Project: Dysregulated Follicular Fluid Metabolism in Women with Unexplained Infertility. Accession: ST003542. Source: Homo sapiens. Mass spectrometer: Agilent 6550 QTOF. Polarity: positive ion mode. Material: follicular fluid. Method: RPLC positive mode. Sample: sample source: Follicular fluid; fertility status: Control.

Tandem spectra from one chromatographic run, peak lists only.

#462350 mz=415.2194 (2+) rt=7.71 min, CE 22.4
(109.095, 13%) (111.043, 44%) (113.064, 13%) (119.084, 68%) (122.063, 38%) (126.061, 21%) (129.051, 13%) (133.083, 100%) (144.076, 11%) (147.116, 14%) (155.069, 13%) (156.069, 10%) (161.130, 10%) (177.109, 14%) (201.161, 11%) (321.250, 14%) (339.265, 18%) (391.186, 9%) (609.302, 10%) (653.328, 13%) (654.329, 10%) (697.351, 19%)

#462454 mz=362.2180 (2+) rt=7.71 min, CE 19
(102.068, 29%) (109.100, 8%) (124.579, 25%) (125.092, 7%) (129.049, 6%) (133.083, 100%) (134.088, 20%) (155.069, 12%) (159.097, 9%) (163.120, 9%) (177.110, 17%) (184.104, 6%) (199.093, 7%) (231.207, 6%) (263.127, 7%) (305.143, 13%) (317.240, 9%) (337.163, 10%) (343.182, 6%) (360.301, 18%) (514.215, 9%) (702.412, 10%)

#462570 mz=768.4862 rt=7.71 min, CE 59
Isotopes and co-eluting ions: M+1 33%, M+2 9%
(100.042, 90%) (117.088, 100%) (121.066, 82%) (128.105, 27%) (133.080, 42%) (135.098, 57%) (216.182, 12%) (237.073, 46%) (399.212, 12%) (411.202, 81%) (566.082, 30%)

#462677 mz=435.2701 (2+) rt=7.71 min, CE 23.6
(103.039, 11%) (110.029, 14%) (111.041, 51%) (115.054, 19%) (119.048, 20%) (119.083, 25%) (127.106, 11%) (131.067, 26%) (133.083, 100%) (134.093, 13%) (155.069, 37%) (163.071, 30%) (173.081, 11%) (177.126, 15%) (264.157, 13%) (279.150, 16%) (305.149, 11%) (412.178, 23%) (417.229, 12%) (455.523, 13%) (829.435, 11%) (830.393, 11%)

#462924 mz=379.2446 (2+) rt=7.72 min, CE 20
(102.067, 26%) (102.567, 13%) (115.110, 5%) (117.066, 3%) (124.079, 18%) (124.590, 6%) (131.067, 5%) (133.085, 100%) (146.091, 3%) (155.096, 10%) (168.103, 6%) (176.552, 5%) (177.110, 27%) (178.110, 7%) (189.132, 3%) (217.120, 5%) (221.136, 6%) (233.064, 3%) (266.168, 5%) (327.187, 3%) (335.152, 5%) (381.178, 4%)

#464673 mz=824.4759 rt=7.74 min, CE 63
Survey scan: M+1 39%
(127.039, 37%) (129.052, 74%) (133.082, 91%) (155.068, 100%)

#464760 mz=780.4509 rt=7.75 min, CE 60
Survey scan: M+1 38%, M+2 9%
(109.060, 54%) (111.042, 100%) (125.060, 21%) (131.067, 22%) (155.068, 57%) (273.098, 40%) (277.087, 29%)

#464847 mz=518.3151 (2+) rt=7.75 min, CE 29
(100.044, 9%) (109.026, 4%) (111.042, 22%) (113.059, 12%) (131.068, 5%) (133.084, 100%) (134.087, 14%) (139.072, 8%) (151.095, 4%) (155.071, 9%) (157.083, 5%) (175.102, 5%) (177.108, 15%) (195.118, 8%) (199.093, 18%) (221.140, 4%) (239.143, 8%) (243.113, 6%) (262.134, 5%) (292.162, 5%) (331.172, 4%) (371.218, 4%)

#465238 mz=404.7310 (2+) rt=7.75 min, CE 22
(100.049, 22%) (101.068, 13%) (102.062, 9%) (109.064, 21%) (111.043, 44%) (111.066, 16%) (112.044, 9%) (113.057, 9%) (116.068, 14%) (122.075, 14%) (129.054, 11%) (131.070, 9%) (133.083, 100%) (134.086, 9%) (144.076, 8%) (155.067, 13%) (157.092, 8%) (175.103, 16%) (177.108, 17%) (195.119, 8%) (287.142, 7%) (785.398, 7%)

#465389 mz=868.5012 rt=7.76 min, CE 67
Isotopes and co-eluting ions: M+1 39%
(107.083, 43%) (111.041, 50%) (114.059, 100%) (133.081, 57%) (217.012, 13%) (268.259, 18%) (278.851, 41%) (292.049, 29%) (373.178, 23%) (399.146, 38%) (399.247, 17%) (451.145, 9%) (453.499, 7%) (463.993, 24%) (473.330, 40%) (509.204, 36%) (509.228, 12%) (750.539, 21%) (812.551, 6%) (865.460, 55%) (866.463, 26%)

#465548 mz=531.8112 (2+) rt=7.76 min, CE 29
(100.049, 5%) (103.085, 4%) (107.069, 5%) (111.042, 20%) (112.045, 4%) (113.057, 10%) (127.074, 5%) (131.067, 8%) (133.083, 100%) (134.086, 5%) (137.058, 20%) (155.067, 18%) (160.043, 4%) (175.092, 7%) (177.109, 18%) (195.118, 5%) (199.090, 6%) (239.146, 8%) (243.119, 10%) (287.139, 4%) (331.171, 13%) (489.647, 4%)

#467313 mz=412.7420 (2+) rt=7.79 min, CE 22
(100.049, 10%) (102.059, 12%) (111.043, 18%) (117.088, 11%) (122.062, 22%) (122.563, 7%) (129.050, 20%) (130.535, 8%) (131.067, 8%) (133.083, 100%) (137.124, 7%) (144.077, 10%) (149.078, 7%) (155.068, 16%) (159.097, 11%) (166.089, 7%) (172.114, 10%) (173.075, 12%) (175.092, 7%) (185.128, 13%) (217.100, 18%) (327.205, 11%)

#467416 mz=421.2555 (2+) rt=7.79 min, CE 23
(100.049, 26%) (102.064, 16%) (109.063, 12%) (111.042, 34%) (113.564, 18%) (122.062, 33%) (122.564, 14%) (125.058, 39%) (129.053, 66%) (131.068, 45%) (131.545, 18%) (133.084, 100%) (134.089, 14%) (135.068, 22%) (155.073, 33%) (159.097, 19%) (177.107, 14%) (199.093, 14%) (219.621, 15%) (239.145, 24%) (243.118, 13%) (287.145, 16%)

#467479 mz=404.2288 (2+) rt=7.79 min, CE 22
(100.050, 11%) (111.042, 12%) (113.060, 9%) (116.075, 7%) (122.060, 29%) (123.042, 9%) (124.580, 10%) (125.057, 9%) (129.053, 9%) (131.067, 7%) (133.084, 100%) (134.087, 12%) (143.947, 16%) (155.067, 18%) (155.083, 6%) (175.106, 8%) (177.108, 8%) (190.111, 7%) (191.018, 7%) (205.086, 8%) (287.142, 8%) (402.290, 11%)

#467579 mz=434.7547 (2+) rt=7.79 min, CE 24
(100.046, 8%) (102.064, 10%) (109.063, 7%) (111.045, 27%) (113.057, 19%) (119.083, 28%) (120.087, 10%) (122.063, 7%) (125.058, 11%) (129.052, 12%) (133.084, 100%) (134.086, 10%) (135.110, 7%) (137.057, 9%) (144.576, 8%) (155.066, 23%) (173.075, 10%) (177.107, 21%) (217.102, 10%) (219.120, 8%) (265.158, 8%) (415.275, 9%)

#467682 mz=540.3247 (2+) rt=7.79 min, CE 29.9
(111.041, 29%) (122.055, 5%) (127.074, 5%) (131.070, 5%) (133.085, 100%) (135.068, 8%) (137.066, 6%) (139.072, 5%) (146.091, 5%) (155.072, 9%) (157.082, 9%) (173.077, 5%) (175.093, 10%) (177.107, 18%) (181.082, 8%) (184.070, 10%) (195.121, 10%) (199.089, 6%) (239.144, 14%) (270.140, 6%) (283.170, 6%) (331.166, 6%)

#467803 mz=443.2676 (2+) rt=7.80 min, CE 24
(100.048, 11%) (111.041, 28%) (113.058, 12%) (125.057, 9%) (129.052, 15%) (131.068, 24%) (133.084, 100%) (133.587, 6%) (134.089, 8%) (137.058, 5%) (144.082, 8%) (151.092, 7%) (155.069, 15%) (166.091, 8%) (166.589, 13%) (175.093, 7%) (177.108, 15%) (178.110, 5%) (199.096, 6%) (209.113, 6%) (261.129, 7%) (327.215, 5%)

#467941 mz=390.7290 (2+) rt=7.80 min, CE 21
(100.046, 30%) (111.043, 96%) (120.087, 38%) (125.057, 24%) (133.084, 100%) (144.076, 23%) (146.589, 22%) (155.069, 33%) (165.087, 27%) (173.084, 23%) (173.127, 25%) (177.107, 40%) (179.102, 33%) (254.828, 31%) (312.131, 29%) (331.218, 33%) (333.197, 21%) (349.187, 20%) (389.121, 27%) (389.165, 32%) (674.331, 20%) (745.472, 22%)

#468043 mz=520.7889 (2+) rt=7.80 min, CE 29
(109.064, 8%) (111.044, 22%) (113.058, 10%) (131.067, 6%) (133.084, 100%) (134.087, 9%) (137.055, 14%) (138.031, 5%) (155.069, 13%) (173.076, 8%) (177.109, 16%) (199.094, 12%) (217.102, 7%) (261.128, 10%) (287.154, 5%) (305.152, 8%) (349.183, 5%) (437.228, 7%) (498.740, 6%) (847.444, 9%) (848.442, 6%) (891.467, 6%)

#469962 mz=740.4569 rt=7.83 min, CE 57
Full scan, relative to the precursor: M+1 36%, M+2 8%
(116.070, 8%) (133.083, 100%) (156.072, 4%) (345.131, 26%) (379.263, 44%) (737.336, 13%)

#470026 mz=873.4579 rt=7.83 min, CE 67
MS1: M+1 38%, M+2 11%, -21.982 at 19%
(100.033, 30%) (100.048, 30%) (109.064, 26%) (111.054, 54%) (125.058, 4%) (126.060, 9%) (129.050, 45%) (133.063, 13%) (133.084, 55%) (137.058, 13%) (139.072, 4%) (145.015, 12%) (155.069, 43%) (200.092, 29%) (366.147, 26%) (873.451, 100%)

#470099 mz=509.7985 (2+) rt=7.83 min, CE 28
(100.045, 8%) (111.042, 36%) (113.059, 10%) (125.060, 14%) (131.068, 15%) (133.083, 100%) (134.080, 16%) (137.056, 21%) (139.072, 10%) (151.094, 15%) (155.067, 14%) (177.079, 10%) (195.118, 40%) (199.093, 14%) (205.102, 9%) (239.163, 14%) (243.118, 8%) (287.077, 7%) (287.139, 10%) (409.158, 8%) (415.246, 7%) (507.266, 19%)

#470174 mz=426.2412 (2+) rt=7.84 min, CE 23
(100.049, 32%) (100.549, 17%) (111.042, 98%) (112.044, 38%) (121.062, 16%) (122.061, 38%) (124.580, 22%) (125.058, 25%) (129.053, 15%) (133.085, 100%) (137.091, 15%) (155.075, 26%) (166.088, 18%) (173.083, 25%) (177.105, 33%) (201.157, 19%) (349.180, 16%) (416.247, 22%) (426.245, 17%) (654.328, 78%) (698.355, 23%) (829.423, 44%)

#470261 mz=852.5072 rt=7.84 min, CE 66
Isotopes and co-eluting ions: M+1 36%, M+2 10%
(101.020, 32%) (111.040, 63%) (111.078, 18%) (115.057, 12%) (119.079, 36%) (133.085, 25%) (137.055, 100%) (142.937, 36%) (151.032, 32%) (155.064, 30%) (195.118, 59%) (195.144, 5%) (234.069, 14%) (409.123, 48%) (500.163, 62%) (849.885, 10%)

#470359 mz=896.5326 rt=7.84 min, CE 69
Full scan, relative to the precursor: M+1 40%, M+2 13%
(114.058, 31%) (189.037, 59%) (322.121, 12%) (392.151, 51%) (489.188, 23%) (893.467, 100%)

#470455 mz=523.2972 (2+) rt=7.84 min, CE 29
(111.042, 26%) (117.065, 10%) (133.084, 100%) (134.086, 15%) (139.074, 10%) (144.073, 10%) (151.094, 15%) (155.065, 21%) (173.075, 10%) (194.588, 8%) (199.091, 12%) (217.104, 19%) (218.098, 9%) (305.158, 8%) (349.179, 15%) (393.204, 25%) (437.226, 13%) (520.709, 10%) (521.250, 26%) (609.293, 9%) (847.443, 16%) (891.464, 21%)

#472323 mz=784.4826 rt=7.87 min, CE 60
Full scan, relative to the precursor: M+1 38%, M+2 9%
(133.083, 100%) (395.238, 3%) (517.164, 12%)

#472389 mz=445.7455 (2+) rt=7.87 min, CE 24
(100.050, 15%) (111.041, 34%) (112.045, 9%) (113.057, 11%) (122.062, 8%) (129.052, 13%) (131.068, 21%) (133.084, 100%) (134.090, 20%) (137.054, 8%) (155.068, 9%) (177.108, 19%) (349.174, 7%) (435.216, 7%) (609.307, 9%) (609.344, 7%) (610.300, 8%) (653.325, 17%) (654.326, 14%) (697.352, 17%) (698.354, 17%) (741.377, 23%)

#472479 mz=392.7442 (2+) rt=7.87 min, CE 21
(102.067, 20%) (111.041, 7%) (118.089, 4%) (124.080, 7%) (127.072, 6%) (131.070, 9%) (133.084, 100%) (135.088, 4%) (146.090, 9%) (171.110, 3%) (173.079, 3%) (177.110, 24%) (178.120, 3%) (190.116, 11%) (199.620, 4%) (251.089, 3%) (331.166, 3%) (341.172, 4%) (391.185, 13%) (391.207, 7%)

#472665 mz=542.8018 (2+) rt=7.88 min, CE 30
(107.066, 6%) (109.063, 6%) (111.042, 18%) (113.058, 14%) (131.070, 6%) (133.084, 100%) (134.088, 8%) (137.057, 10%) (155.068, 9%) (173.075, 5%) (175.092, 5%) (177.110, 13%) (195.120, 8%) (199.092, 5%) (243.118, 6%) (287.144, 5%) (349.178, 8%) (393.202, 10%) (437.225, 7%) (891.460, 12%) (935.492, 7%) (936.494, 5%)
